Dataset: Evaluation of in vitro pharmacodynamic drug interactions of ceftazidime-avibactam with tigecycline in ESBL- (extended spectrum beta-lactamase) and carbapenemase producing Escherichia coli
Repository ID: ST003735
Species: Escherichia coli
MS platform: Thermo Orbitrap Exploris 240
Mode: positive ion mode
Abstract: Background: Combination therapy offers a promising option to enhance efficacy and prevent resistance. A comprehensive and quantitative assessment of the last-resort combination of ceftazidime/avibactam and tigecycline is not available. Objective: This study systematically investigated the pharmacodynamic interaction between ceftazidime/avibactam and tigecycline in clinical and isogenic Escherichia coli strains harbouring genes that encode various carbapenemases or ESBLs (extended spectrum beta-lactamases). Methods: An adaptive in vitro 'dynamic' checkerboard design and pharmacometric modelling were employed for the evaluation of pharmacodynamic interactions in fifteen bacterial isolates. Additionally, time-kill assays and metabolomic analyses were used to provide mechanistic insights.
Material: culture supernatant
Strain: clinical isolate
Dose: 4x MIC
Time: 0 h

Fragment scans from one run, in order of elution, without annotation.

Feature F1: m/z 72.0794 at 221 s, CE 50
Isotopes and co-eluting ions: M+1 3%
M/Z: 55.054; 72.081; 57.057
intensity: 10000; 7651; 1486

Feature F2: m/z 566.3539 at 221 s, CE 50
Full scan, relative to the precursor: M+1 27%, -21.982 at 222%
M/Z: 228.410; 79.953; 97.324; 93.302
intensity: 10000; 1288; 1154; 1125

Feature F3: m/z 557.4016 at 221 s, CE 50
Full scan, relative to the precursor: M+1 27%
M/Z: 86.096; 72.081; 242.187; 471.204
intensity: 10000; 5371; 5278; 2913

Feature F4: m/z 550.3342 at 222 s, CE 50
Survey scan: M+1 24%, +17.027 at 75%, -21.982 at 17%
M/Z: 228.424; 228.396; 68.219; 160.727; 110.935; 111.798; 62.010
intensity: 10000; 4094; 2986; 2676; 2527; 2368; 2351

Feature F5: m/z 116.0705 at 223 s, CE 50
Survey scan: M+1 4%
M/Z: 70.065; 116.071
intensity: 10000; 1876

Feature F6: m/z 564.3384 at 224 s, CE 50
M/Z: 228.405; 228.435; 70.065; 225.451; 217.622; 93.043; 81.728; 62.576; 103.920; 134.679; 64.145
intensity: 10000; 5171; 3992; 2605; 2581; 2347; 2310; 2249; 2228; 2170; 2167

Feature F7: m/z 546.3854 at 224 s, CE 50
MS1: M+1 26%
M/Z: 70.065; 71.099; 494.689; 72.081
intensity: 10000; 8569; 8301; 7446

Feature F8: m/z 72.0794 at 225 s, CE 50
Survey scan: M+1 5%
M/Z: 55.054; 72.081; 57.057
intensity: 10000; 7964; 1466

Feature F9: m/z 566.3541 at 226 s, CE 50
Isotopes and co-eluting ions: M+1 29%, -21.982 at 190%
M/Z: 318.659; 116.928; 64.980; 408.460
intensity: 10000; 8198; 8184; 7393

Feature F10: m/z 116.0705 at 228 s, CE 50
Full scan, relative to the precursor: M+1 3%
M/Z: 70.065; 116.070
intensity: 10000; 1989

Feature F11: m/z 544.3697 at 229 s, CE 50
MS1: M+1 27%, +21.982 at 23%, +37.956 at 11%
M/Z: 70.065; 520.013; 106.864; 220.249
intensity: 10000; 4785; 4233; 3975

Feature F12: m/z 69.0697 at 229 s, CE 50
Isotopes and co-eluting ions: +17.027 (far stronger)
M/Z: 41.038; 69.070
intensity: 10000; 1919

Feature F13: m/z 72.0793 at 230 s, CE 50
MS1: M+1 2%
M/Z: 55.054; 72.081; 57.057
intensity: 10000; 8628; 1653

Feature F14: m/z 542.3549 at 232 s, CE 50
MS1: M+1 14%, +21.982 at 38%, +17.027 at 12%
M/Z: 228.417; 98.868; 490.457; 371.585; 93.746
intensity: 10000; 1411; 1405; 1160; 1110

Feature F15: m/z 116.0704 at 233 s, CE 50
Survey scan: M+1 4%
M/Z: 70.065; 116.071
intensity: 10000; 1727

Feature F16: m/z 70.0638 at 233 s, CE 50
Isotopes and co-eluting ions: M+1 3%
M/Z: 70.065; 68.049; 43.054
intensity: 10000; 84; 68

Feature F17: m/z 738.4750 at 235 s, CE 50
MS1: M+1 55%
M/Z: 213.125; 734.280; 483.831; 182.967
intensity: 10000; 4844; 4702; 4509

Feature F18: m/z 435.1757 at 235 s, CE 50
M/Z: 86.096; 214.087; 186.091; 136.076; 119.049; 107.049; 91.054; 121.065; 118.899; 338.684
intensity: 10000; 8882; 7026; 6221; 5664; 5137; 3618; 3240; 2905; 2795

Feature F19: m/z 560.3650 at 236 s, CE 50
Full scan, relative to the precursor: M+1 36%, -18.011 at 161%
M/Z: 70.065; 254.205; 86.096; 95.990; 159.061; 218.980; 124.992; 266.723
intensity: 10000; 4966; 4797; 4570; 3926; 3735; 3662; 3569

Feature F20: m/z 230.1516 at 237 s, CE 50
M/Z: 70.065; 71.068; 86.096
intensity: 10000; 5039; 292

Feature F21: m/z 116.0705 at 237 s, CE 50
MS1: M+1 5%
M/Z: 70.065; 116.070
intensity: 10000; 1938

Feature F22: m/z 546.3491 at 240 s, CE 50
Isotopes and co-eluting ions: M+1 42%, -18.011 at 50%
M/Z: 70.065; 308.753; 109.855; 541.888
intensity: 10000; 7861; 7388; 7349

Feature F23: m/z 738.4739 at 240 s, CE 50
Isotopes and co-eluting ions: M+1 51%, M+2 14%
M/Z: 228.410; 213.123; 243.361; 727.330; 112.705; 171.150; 280.355; 96.198; 101.711; 117.786
intensity: 10000; 8706; 2620; 2515; 2417; 2405; 2394; 2347; 2311; 2251

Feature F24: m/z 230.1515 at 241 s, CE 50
M/Z: 70.065; 71.068
intensity: 10000; 5220

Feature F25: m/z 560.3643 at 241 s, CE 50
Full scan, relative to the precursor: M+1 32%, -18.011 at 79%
M/Z: 228.405; 70.065; 228.436; 85.476; 115.516; 69.270; 65.541
intensity: 10000; 7559; 4395; 2396; 2299; 2162; 2002

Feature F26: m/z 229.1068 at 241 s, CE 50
M/Z: 70.065
intensity: 10000

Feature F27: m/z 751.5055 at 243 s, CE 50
M/Z: 213.123; 228.429; 228.399; 171.149; 498.067; 113.740
intensity: 10000; 4868; 2678; 1375; 1365; 1036

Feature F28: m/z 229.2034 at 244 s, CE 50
M/Z: 70.065
intensity: 10000

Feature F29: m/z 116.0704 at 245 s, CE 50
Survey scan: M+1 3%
M/Z: 70.065; 116.070
intensity: 10000; 1903

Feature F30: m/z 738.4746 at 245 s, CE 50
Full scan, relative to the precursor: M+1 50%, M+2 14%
M/Z: 228.427; 213.123; 148.808; 118.242; 88.931; 112.238
intensity: 10000; 5581; 1412; 1409; 1383; 1302
